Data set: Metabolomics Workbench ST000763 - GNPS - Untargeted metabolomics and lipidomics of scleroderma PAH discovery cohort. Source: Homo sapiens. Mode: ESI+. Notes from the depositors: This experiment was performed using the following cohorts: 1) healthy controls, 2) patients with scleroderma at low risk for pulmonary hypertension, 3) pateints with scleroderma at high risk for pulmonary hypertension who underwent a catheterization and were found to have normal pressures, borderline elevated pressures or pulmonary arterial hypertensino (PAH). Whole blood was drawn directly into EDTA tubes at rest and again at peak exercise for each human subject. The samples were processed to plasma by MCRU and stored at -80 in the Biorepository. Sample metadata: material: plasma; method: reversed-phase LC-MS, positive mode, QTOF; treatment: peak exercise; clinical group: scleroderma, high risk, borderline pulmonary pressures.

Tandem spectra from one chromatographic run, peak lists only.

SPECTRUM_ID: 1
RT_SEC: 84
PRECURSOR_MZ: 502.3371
# m/z I(rel)
361.2711 1000
100.1136 648
484.2801 490
485.3476 130
330.2755 95
443.2733 88
359.2039 73
269.2254 66
83.0861 64
287.2371 59
313.2724 54
460.1900 50
441.2440 47
88.1126 46
203.1780 46
485.2858 44
119.0860 41

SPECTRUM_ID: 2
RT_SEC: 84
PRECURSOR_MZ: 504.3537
# m/z I(rel)
102.1290 1000
504.3531 731
487.1989 68
363.2845 64
101.1095 52

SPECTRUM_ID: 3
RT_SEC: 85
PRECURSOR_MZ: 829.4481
# m/z I(rel)
426.2168 1000
425.2141 862
427.2199 824
829.4405 561

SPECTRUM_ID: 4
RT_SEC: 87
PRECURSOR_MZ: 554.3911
# m/z I(rel)
496.3389 1000
184.0735 315
554.3920 144
478.3286 55

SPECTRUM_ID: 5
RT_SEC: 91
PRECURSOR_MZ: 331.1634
# m/z I(rel)
314.1448 1000
98.9848 668
150.0277 554
220.1250 515
149.0214 491
91.0546 325
176.9944 278
235.1470 268
252.9991 236
272.1513 234
313.1484 216
174.9971 204
92.0576 175
206.0893 163
205.0819 134
65.0476 98
254.9897 78
222.1413 73
296.2174 63
275.1046 61
251.1476 58
88.1090 57
219.0378 54
158.0148 46
153.0564 45
314.1813 43

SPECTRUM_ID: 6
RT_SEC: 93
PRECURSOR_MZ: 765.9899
# m/z I(rel)
518.3207 1000
459.2487 228
765.9852 196

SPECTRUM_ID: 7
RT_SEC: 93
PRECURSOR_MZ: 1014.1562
# m/z I(rel)
518.3205 1000
1014.1494 475
519.3231 419
459.2469 300
460.2504 68

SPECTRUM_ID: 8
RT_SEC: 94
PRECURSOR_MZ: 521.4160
# m/z I(rel)
521.4179 1000
462.2567 608
504.2401 293
503.4154 274
461.2547 230
184.0730 214
485.3994 107
503.3464 92
104.1069 92
391.3550 90
316.2827 82
467.3967 81
223.1689 69
461.1802 68
185.0791 63
375.3704 58
314.2715 55
405.1193 51
465.1709 48
259.0041 46
249.1060 45
405.3744 45
504.3256 43
315.2718 42
449.3751 34
105.1125 29
467.3824 27
391.3734 25
146.9775 25
379.2820 25

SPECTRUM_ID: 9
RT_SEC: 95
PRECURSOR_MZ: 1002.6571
# m/z I(rel)
1002.6542 1000
991.6720 254
496.3395 77
518.3220 66
992.6752 21
534.2962 18
510.3526 13

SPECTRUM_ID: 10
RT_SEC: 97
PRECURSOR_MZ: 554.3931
# m/z I(rel)
496.3384 1000
184.0729 136
554.3916 122
478.3269 81

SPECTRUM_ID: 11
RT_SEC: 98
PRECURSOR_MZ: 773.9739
# m/z I(rel)
518.3144 1000
773.9752 997
534.2888 782
519.3243 408
496.3260 307
534.3074 270
459.2447 256
475.2196 229
497.3290 127
104.1081 90
146.9755 62

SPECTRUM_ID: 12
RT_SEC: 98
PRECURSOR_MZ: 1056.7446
# m/z I(rel)
518.3209 1000
1056.7394 538
459.2483 61

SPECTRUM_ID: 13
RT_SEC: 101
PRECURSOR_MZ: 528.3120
# m/z I(rel)
528.3073 1000
387.2896 185
469.2902 155
510.2990 119
104.1081 27
356.2942 17
468.1734 15
339.2903 15
313.2547 13
511.4000 13
504.3402 13
345.3005 12
478.3335 10
415.2185 9
295.2435 8

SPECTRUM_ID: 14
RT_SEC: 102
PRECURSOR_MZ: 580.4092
# m/z I(rel)
522.3551 1000
184.0728 133
580.4088 128
504.3445 76

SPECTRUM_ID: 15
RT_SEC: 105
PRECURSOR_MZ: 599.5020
# m/z I(rel)
599.4944 1000
59.0634 112
319.1971 24
581.3611 18
539.3500 17
582.4584 15
184.0721 11
526.2905 11
364.1847 10
544.3410 10
219.1777 7
541.3829 7
581.4365 7
497.3416 6
217.1548 6
597.5551 5
319.1785 5
512.3486 5

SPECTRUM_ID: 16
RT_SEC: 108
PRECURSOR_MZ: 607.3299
# m/z I(rel)
326.2187 1000
143.1544 780
325.2115 686
185.0758 486
184.0723 423
59.0615 350
590.4445 336
589.4802 336
590.3570 252
590.1400 252
589.4476 252
327.2217 250
327.2075 188
549.3801 162
487.3179 127
143.1220 124
137.0542 81
547.1114 81
546.2006 81
533.3434 80
497.0930 77
491.0820 77
327.1794 63
59.0700 53

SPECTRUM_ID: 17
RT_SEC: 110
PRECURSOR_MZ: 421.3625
# m/z I(rel)
320.1974 1000
404.2414 707
403.3191 406
326.0469 348
260.1537 274
319.1965 259
129.0168 252
330.1666 242
303.2216 220
185.0787 215
186.0821 208
321.1391 188
59.0625 179
259.1548 171
217.0344 152
361.2295 152
361.1994 141
213.0786 140
157.0108 133
270.1414 131
281.1602 125
274.0991 121
329.1654 116
362.2409 101
214.0778 93
139.0026 85
303.2077 83
59.0685 81
313.9995 75
287.1506 72
281.1488 71
273.0920 61
84.0866 58
312.9987 56
169.0272 55
295.9843 55

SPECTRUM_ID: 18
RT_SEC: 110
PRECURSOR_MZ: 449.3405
# m/z I(rel)
449.3468 1000
431.3531 374
59.0624 231
228.1923 146
413.3435 118
366.2039 99
389.3456 76
431.3410 53
403.3644 52
95.0907 38
403.3503 26
175.1524 26
332.2072 23
319.1942 23

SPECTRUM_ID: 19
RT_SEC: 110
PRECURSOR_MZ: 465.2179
# m/z I(rel)
235.1471 1000
331.1465 536
220.1239 398
237.1635 285
465.2213 238
281.1060 178
259.0146 137
313.1363 127
223.1487 125
119.0870 107
448.3485 98
213.0541 85
197.0689 80
131.0837 69
299.1188 65
165.0432 60
412.3246 59
225.0710 54
236.1587 41

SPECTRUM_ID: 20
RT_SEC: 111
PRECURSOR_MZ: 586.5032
# m/z I(rel)
586.5072 1000
362.2374 311
281.2427 286
523.4448 256
533.4556 255
551.4604 212
504.3474 162
317.2703 151
569.4717 147
568.4175 138
361.2455 132
361.2305 124
527.2524 116
568.3900 103
299.2568 100
515.4437 98
207.1760 94
281.2654 93
259.1683 93
263.2370 88
279.2362 85
523.4283 83
189.1608 70
446.2504 61
401.3373 58
104.1074 57
225.1830 54
568.4440 52
317.2844 51
551.3420 51
528.4004 50
505.4194 49
495.3228 48
119.0841 47
245.2252 45
362.3262 41

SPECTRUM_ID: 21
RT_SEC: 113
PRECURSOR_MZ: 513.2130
# m/z I(rel)
457.1498 1000
513.2135 310

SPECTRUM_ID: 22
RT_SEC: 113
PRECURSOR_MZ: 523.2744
# m/z I(rel)
523.2706 1000
184.0735 552
505.3482 338
59.0622 166
185.0752 142
104.1060 129
505.4296 80
86.0983 73
105.1096 71
463.2070 65
359.1906 61
124.9998 54
166.0599 50
403.1805 33
446.2751 26
421.2244 25

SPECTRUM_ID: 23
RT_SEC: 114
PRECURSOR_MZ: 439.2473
# m/z I(rel)
319.1941 1000
439.2469 286
379.2158 142

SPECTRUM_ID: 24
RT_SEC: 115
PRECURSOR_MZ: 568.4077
# m/z I(rel)
510.3560 1000
568.4095 142
184.0736 117
492.3428 64

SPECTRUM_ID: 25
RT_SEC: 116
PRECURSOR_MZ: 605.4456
# m/z I(rel)
605.4417 1000
325.2098 814
587.4211 312
102.1289 282
59.0642 129
520.3259 87
603.3942 70
319.1984 68
88.1127 67
533.3416 66
101.1062 48
89.1175 45
545.2928 45
103.1306 44
119.0893 42
434.2425 40
570.4088 34

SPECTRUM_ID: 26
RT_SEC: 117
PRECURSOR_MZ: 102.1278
# m/z I(rel)
102.1298 1000
60.0479 415
60.0841 254
58.0692 29
74.0983 20

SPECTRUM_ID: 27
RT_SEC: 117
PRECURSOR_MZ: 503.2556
# m/z I(rel)
503.2526 1000
447.1922 396
313.1203 371
369.1808 83
283.1102 78
227.0463 62
175.0136 60
435.1720 59
83.0528 58
171.1180 56
119.0901 50
229.0038 41

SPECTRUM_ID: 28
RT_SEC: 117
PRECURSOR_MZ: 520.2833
# m/z I(rel)
503.2551 1000
447.1902 433
313.1207 222
520.2819 149

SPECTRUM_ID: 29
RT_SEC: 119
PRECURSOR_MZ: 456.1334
# m/z I(rel)
456.1385 1000
399.0797 714
415.1104 430
299.0248 77
369.0663 55
443.1163 47

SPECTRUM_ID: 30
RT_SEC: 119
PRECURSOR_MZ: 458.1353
# m/z I(rel)
458.1344 1000
401.0798 717
417.1065 503
371.0636 62
435.1249 59
301.0333 46

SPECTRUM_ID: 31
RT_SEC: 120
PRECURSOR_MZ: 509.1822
# m/z I(rel)
509.1837 1000
453.1249 247
223.0514 126
397.0670 120
380.1001 120
436.1497 91
379.0913 76
492.2332 71
321.0349 70
335.1827 59
88.1170 52
435.1528 48
280.1122 48
104.1110 44
184.0717 42
323.0431 38
492.2124 32
147.0224 30
175.0146 28
147.1125 25
124.9990 24
436.1780 22
243.1761 22
379.1198 21
322.0351 19
131.0879 16
216.1402 16
159.0832 13
323.0198 13
279.1215 12
241.0722 11
105.1110 11

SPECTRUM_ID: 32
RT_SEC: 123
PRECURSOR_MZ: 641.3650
# m/z I(rel)
641.3586 1000
111.0921 818
578.4651 129
110.0990 56
109.0759 37

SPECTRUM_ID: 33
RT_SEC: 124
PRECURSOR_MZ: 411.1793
# m/z I(rel)
411.1772 1000
133.0645 737
277.1111 174
243.1022 142
352.3124 98
261.1139 84
243.1199 61
105.0671 53
83.0484 36
135.0818 30

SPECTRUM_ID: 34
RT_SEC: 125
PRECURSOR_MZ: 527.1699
# m/z I(rel)
527.1740 1000
510.1890 815
454.1275 263
471.1091 200
223.0512 72
328.2082 63
224.0555 44
327.2008 43
510.4117 42
322.0360 39
457.1619 36

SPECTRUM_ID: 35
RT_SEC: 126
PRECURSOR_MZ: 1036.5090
# m/z I(rel)
531.2742 1000
548.3008 411
1036.5089 273
397.2000 68

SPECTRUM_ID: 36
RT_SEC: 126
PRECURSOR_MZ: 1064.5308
# m/z I(rel)
576.3269 1000
531.2728 158
1064.5331 146

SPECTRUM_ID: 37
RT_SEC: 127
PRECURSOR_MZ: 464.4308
# m/z I(rel)
464.4306 1000
292.3006 957
171.1380 862
88.1140 779
310.3118 660
446.3012 585
447.3463 250
429.3362 174
390.2824 136
401.3430 106
390.2688 101
411.3320 94
155.0112 45

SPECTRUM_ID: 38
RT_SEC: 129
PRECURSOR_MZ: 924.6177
# m/z I(rel)
394.3532 1000
377.3269 560
195.1234 257
924.6108 139

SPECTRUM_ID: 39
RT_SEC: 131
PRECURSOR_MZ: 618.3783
# m/z I(rel)
618.3763 1000
88.1133 293
531.2676 16

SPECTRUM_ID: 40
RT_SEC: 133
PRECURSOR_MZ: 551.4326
# m/z I(rel)
295.1950 1000
551.4366 706
534.2858 304
119.0853 64
